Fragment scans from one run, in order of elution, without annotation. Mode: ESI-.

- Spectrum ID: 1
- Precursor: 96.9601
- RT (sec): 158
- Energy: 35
mz | int
---: | ---:
78.959 | 0.44
79.957 | 0.38
96.960 | 1.00

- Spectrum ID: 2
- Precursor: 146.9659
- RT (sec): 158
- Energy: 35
mz | int
---: | ---:
61.988 | 1.00
69.907 | 0.03
71.041 | 0.04
72.893 | 0.04
89.024 | 0.08
100.925 | 0.05
100.933 | 0.05
102.931 | 0.29
102.937 | 0.09
135.890 | 0.05
146.965 | 0.05

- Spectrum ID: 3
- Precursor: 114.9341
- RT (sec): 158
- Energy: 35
mz | int
---: | ---:
71.013 | 0.36
97.931 | 1.00
114.933 | 0.79

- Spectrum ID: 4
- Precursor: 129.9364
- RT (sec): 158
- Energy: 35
mz | int
---: | ---:
61.988 | 0.58
88.040 | 1.00

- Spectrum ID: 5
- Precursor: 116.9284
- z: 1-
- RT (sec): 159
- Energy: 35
mz | int
---: | ---:
99.925 | 1.00
116.928 | 0.89

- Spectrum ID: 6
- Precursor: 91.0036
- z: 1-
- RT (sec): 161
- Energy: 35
mz | int
---: | ---:
50.871 | 1.00
64.079 | 0.93
65.539 | 0.85
73.174 | 0.97
81.498 | 0.83

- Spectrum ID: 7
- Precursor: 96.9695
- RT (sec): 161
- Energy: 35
mz | int
---: | ---:
78.959 | 1.00
79.957 | 0.99

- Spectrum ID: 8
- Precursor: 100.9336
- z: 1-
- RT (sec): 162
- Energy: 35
mz | int
---: | ---:
52.920 | 0.84
53.442 | 0.89
67.108 | 0.86
79.528 | 0.98
93.866 | 1.00
94.630 | 0.84

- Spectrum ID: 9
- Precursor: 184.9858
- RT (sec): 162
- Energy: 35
mz | int
---: | ---:
78.959 | 0.40
96.969 | 0.40
99.925 | 0.14
116.928 | 1.00
138.987 | 0.04
140.899 | 0.03
148.806 | 0.03
184.984 | 0.04

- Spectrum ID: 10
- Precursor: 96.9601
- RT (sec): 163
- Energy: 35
mz | int
---: | ---:
78.959 | 0.42
79.957 | 0.38
96.960 | 1.00

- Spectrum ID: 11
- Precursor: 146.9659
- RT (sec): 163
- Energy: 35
mz | int
---: | ---:
61.988 | 1.00
89.024 | 0.10
100.925 | 0.12
100.933 | 0.10
101.005 | 0.08
102.932 | 0.39
102.937 | 0.06
146.965 | 0.07

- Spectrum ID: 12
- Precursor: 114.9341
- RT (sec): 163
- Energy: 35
mz | int
---: | ---:
71.013 | 0.33
97.931 | 1.00
100.858 | 0.06
114.933 | 0.89

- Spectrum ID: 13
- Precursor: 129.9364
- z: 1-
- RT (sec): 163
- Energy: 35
mz | int
---: | ---:
61.988 | 1.00
85.946 | 0.15
87.901 | 0.12
88.040 | 0.59

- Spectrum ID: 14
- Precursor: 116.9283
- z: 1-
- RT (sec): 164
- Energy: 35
mz | int
---: | ---:
99.925 | 1.00
116.928 | 0.91

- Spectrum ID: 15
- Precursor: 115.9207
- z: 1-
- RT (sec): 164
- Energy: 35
mz | int
---: | ---:
98.024 | 0.04
99.925 | 1.00
115.920 | 0.83

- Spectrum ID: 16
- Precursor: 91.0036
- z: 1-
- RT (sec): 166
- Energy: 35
mz | int
---: | ---:
52.815 | 1.00
62.972 | 0.89
64.830 | 1.00
69.665 | 0.76
71.569 | 0.78
71.601 | 0.88
72.992 | 0.91

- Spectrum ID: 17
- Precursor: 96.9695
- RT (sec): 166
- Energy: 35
mz | int
---: | ---:
78.959 | 1.00
79.957 | 0.96

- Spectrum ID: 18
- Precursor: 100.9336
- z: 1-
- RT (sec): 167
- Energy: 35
mz | int
---: | ---:
50.172 | 0.75
53.961 | 0.75
64.416 | 0.80
71.877 | 1.00

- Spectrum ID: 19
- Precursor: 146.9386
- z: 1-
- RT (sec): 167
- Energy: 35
mz | int
---: | ---:
53.016 | 0.06
61.988 | 1.00
73.926 | 0.06
89.024 | 0.09
100.933 | 0.07
101.004 | 0.07
102.931 | 0.31

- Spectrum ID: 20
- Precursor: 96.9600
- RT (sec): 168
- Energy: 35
mz | int
---: | ---:
78.959 | 0.38
79.957 | 0.34
96.960 | 1.00

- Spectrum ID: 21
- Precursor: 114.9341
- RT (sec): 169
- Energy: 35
mz | int
---: | ---:
71.013 | 0.33
97.931 | 1.00
114.933 | 0.86

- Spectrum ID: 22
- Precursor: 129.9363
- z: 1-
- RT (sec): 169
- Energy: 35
mz | int
---: | ---:
53.060 | 0.15
53.067 | 0.14
61.988 | 1.00
64.885 | 0.13
88.040 | 0.56

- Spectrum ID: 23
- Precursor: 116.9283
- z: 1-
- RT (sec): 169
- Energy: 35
mz | int
---: | ---:
99.925 | 1.00
116.928 | 0.95

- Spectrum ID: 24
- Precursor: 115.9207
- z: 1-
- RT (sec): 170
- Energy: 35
mz | int
---: | ---:
98.024 | 0.04
99.925 | 1.00
115.920 | 0.87

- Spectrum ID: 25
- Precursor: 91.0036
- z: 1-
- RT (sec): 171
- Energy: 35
mz | int
---: | ---:
50.399 | 0.77
51.590 | 0.82
53.967 | 0.97
59.966 | 0.86
66.668 | 0.79
67.660 | 0.88
85.827 | 1.00

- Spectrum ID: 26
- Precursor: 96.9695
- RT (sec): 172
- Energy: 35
mz | int
---: | ---:
78.959 | 1.00
79.957 | 0.93

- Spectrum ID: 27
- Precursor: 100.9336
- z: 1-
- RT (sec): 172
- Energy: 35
mz | int
---: | ---:
61.098 | 1.00
63.361 | 0.93
76.515 | 0.91

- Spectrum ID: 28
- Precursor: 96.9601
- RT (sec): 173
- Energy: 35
mz | int
---: | ---:
78.959 | 0.42
79.957 | 0.36
96.960 | 1.00

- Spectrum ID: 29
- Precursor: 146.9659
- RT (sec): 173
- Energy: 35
mz | int
---: | ---:
61.961 | 0.06
61.988 | 1.00
89.024 | 0.10
97.045 | 0.05
100.925 | 0.08
100.933 | 0.12
102.931 | 0.37
102.937 | 0.10
102.948 | 0.10

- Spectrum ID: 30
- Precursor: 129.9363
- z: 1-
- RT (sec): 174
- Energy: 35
mz | int
---: | ---:
60.085 | 0.22
61.988 | 1.00
68.922 | 0.22
88.040 | 0.61

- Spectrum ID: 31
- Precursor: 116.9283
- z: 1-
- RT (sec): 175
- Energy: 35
mz | int
---: | ---:
99.925 | 1.00
116.928 | 0.90

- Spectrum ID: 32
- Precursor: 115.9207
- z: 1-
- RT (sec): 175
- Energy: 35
mz | int
---: | ---:
83.930 | 0.03
98.024 | 0.04
99.925 | 1.00
115.920 | 0.75

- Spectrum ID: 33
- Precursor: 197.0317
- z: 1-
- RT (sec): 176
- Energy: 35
mz | int
---: | ---:
60.995 | 0.04
78.958 | 0.15
88.933 | 0.06
96.959 | 0.07
99.925 | 0.04
106.926 | 0.08
116.928 | 1.00
121.999 | 0.10
128.088 | 0.05
134.864 | 0.05
139.002 | 0.09
148.813 | 0.05
148.821 | 0.04
152.894 | 0.44
152.904 | 0.07
154.025 | 0.12
178.883 | 0.04
197.031 | 0.13

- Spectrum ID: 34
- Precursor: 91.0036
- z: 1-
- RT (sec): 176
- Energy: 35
mz | int
---: | ---:
50.420 | 0.57
61.659 | 0.54
62.684 | 0.59
72.993 | 1.00
76.360 | 0.59

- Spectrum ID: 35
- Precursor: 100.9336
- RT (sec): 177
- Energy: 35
mz | int
---: | ---:
52.290 | 0.78
54.414 | 0.76
54.823 | 0.86
67.141 | 0.78
68.561 | 0.79
79.988 | 0.82
83.759 | 1.00

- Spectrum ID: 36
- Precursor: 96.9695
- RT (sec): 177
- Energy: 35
mz | int
---: | ---:
78.959 | 1.00
79.957 | 0.95

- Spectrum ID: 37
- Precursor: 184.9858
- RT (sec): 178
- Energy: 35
mz | int
---: | ---:
78.959 | 0.42
96.969 | 0.43
99.925 | 0.12
116.928 | 1.00
138.987 | 0.03
156.894 | 0.04

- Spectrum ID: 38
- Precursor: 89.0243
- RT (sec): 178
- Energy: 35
mz | int
---: | ---:
87.008 | 0.02
89.024 | 1.00

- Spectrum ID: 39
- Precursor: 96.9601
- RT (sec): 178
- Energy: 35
mz | int
---: | ---:
78.959 | 0.37
79.957 | 0.38
96.960 | 1.00

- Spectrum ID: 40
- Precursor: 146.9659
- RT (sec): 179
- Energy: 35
mz | int
---: | ---:
53.026 | 0.06
61.988 | 1.00
89.024 | 0.09
100.933 | 0.08
102.931 | 0.47
118.965 | 0.07

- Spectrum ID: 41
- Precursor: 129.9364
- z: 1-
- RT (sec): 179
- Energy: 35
mz | int
---: | ---:
58.058 | 0.15
61.988 | 1.00
88.040 | 0.56
92.106 | 0.15
100.910 | 0.16

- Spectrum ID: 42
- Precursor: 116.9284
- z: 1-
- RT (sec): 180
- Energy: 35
mz | int
---: | ---:
99.925 | 1.00
116.928 | 0.90

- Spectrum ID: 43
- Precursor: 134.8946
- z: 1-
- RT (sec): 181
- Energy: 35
mz | int
---: | ---:
75.978 | 0.05
89.024 | 0.17
92.025 | 0.44
99.925 | 0.29
134.894 | 1.00

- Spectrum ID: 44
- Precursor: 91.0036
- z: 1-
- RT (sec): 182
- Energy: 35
mz | int
---: | ---:
51.075 | 0.98
56.957 | 0.89
57.992 | 0.96
87.063 | 1.00

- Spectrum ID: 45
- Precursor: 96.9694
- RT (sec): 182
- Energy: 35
mz | int
---: | ---:
78.959 | 1.00
79.957 | 0.99

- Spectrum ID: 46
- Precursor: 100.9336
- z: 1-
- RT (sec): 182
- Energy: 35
mz | int
---: | ---:
52.021 | 0.99
59.522 | 0.99
62.915 | 1.00
64.518 | 0.99
72.661 | 0.83
73.700 | 0.88
80.249 | 0.88

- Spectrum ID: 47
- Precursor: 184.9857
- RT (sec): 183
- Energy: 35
mz | int
---: | ---:
78.959 | 0.44
96.969 | 0.44
99.925 | 0.14
116.928 | 1.00
140.899 | 0.04
184.984 | 0.05

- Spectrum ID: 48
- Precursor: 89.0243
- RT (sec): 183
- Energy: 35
mz | int
---: | ---:
87.008 | 0.02
89.024 | 1.00

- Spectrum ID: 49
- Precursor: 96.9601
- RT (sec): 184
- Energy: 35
mz | int
---: | ---:
78.959 | 0.37
79.957 | 0.35
96.960 | 1.00

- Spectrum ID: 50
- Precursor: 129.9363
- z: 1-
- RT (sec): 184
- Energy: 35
mz | int
---: | ---:
61.052 | 0.16
61.988 | 1.00
78.932 | 0.18
88.040 | 0.39

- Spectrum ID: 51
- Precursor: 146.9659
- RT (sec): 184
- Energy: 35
mz | int
---: | ---:
61.988 | 1.00
84.930 | 0.06
89.024 | 0.11
100.925 | 0.08
100.933 | 0.07
101.005 | 0.07
102.932 | 0.37
102.937 | 0.07

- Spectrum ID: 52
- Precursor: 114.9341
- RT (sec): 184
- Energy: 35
mz | int
---: | ---:
60.700 | 0.06
61.318 | 0.07
66.585 | 0.08
71.013 | 0.09
94.774 | 0.07
97.931 | 1.00
101.784 | 0.07
112.794 | 0.07
114.933 | 0.91

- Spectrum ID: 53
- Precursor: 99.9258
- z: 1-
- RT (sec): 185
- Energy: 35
mz | int
---: | ---:
53.696 | 0.20
60.937 | 0.21
82.223 | 0.25
82.563 | 0.21
91.611 | 0.20
99.925 | 1.00

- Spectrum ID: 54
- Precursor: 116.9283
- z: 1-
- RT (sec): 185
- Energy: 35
mz | int
---: | ---:
99.925 | 1.00
116.928 | 0.90

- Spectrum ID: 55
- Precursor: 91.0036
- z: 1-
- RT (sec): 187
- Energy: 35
mz | int
---: | ---:
59.412 | 0.95
64.719 | 0.99
74.080 | 1.00
75.825 | 0.98
86.082 | 0.94
86.320 | 0.97

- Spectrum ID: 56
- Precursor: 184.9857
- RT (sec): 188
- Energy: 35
mz | int
---: | ---:
78.959 | 0.46
96.969 | 0.47
99.925 | 0.14
113.908 | 0.03
116.928 | 1.00
156.894 | 0.03

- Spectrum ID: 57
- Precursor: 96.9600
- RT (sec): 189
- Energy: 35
mz | int
---: | ---:
78.959 | 0.36
79.957 | 0.35
96.960 | 1.00

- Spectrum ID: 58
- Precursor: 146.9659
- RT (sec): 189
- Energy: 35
mz | int
---: | ---:
61.988 | 1.00
85.955 | 0.05
89.024 | 0.08
100.925 | 0.05
100.933 | 0.08
102.931 | 0.31
102.937 | 0.07
102.948 | 0.07
137.882 | 0.06
140.941 | 0.06

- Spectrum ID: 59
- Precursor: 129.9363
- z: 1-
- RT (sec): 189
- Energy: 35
mz | int
---: | ---:
51.405 | 0.17
52.143 | 0.16
53.475 | 0.19
57.207 | 0.15
61.988 | 1.00
64.228 | 0.15
68.393 | 0.16
73.847 | 0.16
74.516 | 0.16
74.767 | 0.17
88.040 | 0.75
93.173 | 0.15
107.871 | 0.18
118.578 | 0.22
124.344 | 0.21

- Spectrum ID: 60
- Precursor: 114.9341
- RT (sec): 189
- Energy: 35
mz | int
---: | ---:
52.117 | 0.06
55.873 | 0.06
60.567 | 0.07
61.858 | 0.07
61.889 | 0.06
73.420 | 0.07
97.931 | 1.00
101.224 | 0.07
103.525 | 0.07
114.934 | 0.90

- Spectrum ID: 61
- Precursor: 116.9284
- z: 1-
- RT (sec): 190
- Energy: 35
mz | int
---: | ---:
99.925 | 1.00
116.928 | 0.86

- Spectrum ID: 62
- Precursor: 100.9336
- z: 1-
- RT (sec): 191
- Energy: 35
mz | int
---: | ---:
51.977 | 1.00
60.952 | 0.86
60.999 | 0.90
72.006 | 0.99
93.061 | 0.96

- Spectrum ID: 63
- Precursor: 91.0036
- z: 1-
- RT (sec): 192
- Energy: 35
mz | int
---: | ---:
53.798 | 0.69
57.218 | 0.76
64.787 | 0.75
73.872 | 1.00
79.248 | 0.90
87.410 | 0.77

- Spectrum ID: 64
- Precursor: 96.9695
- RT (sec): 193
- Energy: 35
mz | int
---: | ---:
78.959 | 0.97
79.957 | 1.00

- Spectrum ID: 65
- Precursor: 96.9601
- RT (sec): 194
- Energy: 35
mz | int
---: | ---:
78.959 | 0.35
79.957 | 0.35
96.960 | 1.00

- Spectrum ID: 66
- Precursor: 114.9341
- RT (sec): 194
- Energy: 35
mz | int
---: | ---:
51.961 | 0.05
76.919 | 0.07
97.931 | 1.00
114.934 | 0.75

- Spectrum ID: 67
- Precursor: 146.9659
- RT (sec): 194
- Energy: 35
mz | int
---: | ---:
61.988 | 1.00
73.066 | 0.05
89.024 | 0.07
100.925 | 0.10
102.931 | 0.32
102.948 | 0.06
118.966 | 0.08
140.843 | 0.06
142.128 | 0.06

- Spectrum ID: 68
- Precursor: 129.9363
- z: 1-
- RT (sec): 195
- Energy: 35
mz | int
---: | ---:
59.930 | 0.13
61.079 | 0.13
61.988 | 1.00
88.040 | 0.55

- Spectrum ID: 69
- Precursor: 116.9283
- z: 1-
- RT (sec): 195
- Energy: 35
mz | int
---: | ---:
99.925 | 1.00
116.928 | 0.85

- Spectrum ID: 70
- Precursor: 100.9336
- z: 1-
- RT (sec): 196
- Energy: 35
mz | int
---: | ---:
50.879 | 0.88
56.658 | 0.90
73.264 | 0.83
88.392 | 1.00

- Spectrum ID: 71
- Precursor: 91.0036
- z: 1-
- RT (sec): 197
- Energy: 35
mz | int
---: | ---:
51.006 | 1.00
57.914 | 0.73
77.960 | 0.91

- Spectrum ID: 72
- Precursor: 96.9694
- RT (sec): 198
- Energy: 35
mz | int
---: | ---:
78.959 | 0.86
79.957 | 1.00

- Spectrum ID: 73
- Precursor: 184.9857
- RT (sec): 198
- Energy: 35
mz | int
---: | ---:
78.959 | 0.45
96.969 | 0.51
99.925 | 0.12
116.928 | 1.00
138.986 | 0.03
184.985 | 0.04

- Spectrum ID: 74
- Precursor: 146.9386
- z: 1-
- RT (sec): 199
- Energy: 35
mz | int
---: | ---:
61.988 | 1.00
62.053 | 0.05
83.110 | 0.07
89.024 | 0.06
93.871 | 0.06
97.868 | 0.05
100.925 | 0.10
102.932 | 0.29
102.937 | 0.11
118.966 | 0.06

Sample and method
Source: Homo sapiens
MS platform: Thermo Fusion Tribrid Orbitrap
Material: colon biopsy
Treatment: after FMT-AID
Clinical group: ulcerative colitis
Sample: sample source: Biopsy; chromatography: Reversed phase; ACQUITY UPLC CSH C18 (100 x 1 mm, 1.7 um); factor: Post-FMT
Dataset: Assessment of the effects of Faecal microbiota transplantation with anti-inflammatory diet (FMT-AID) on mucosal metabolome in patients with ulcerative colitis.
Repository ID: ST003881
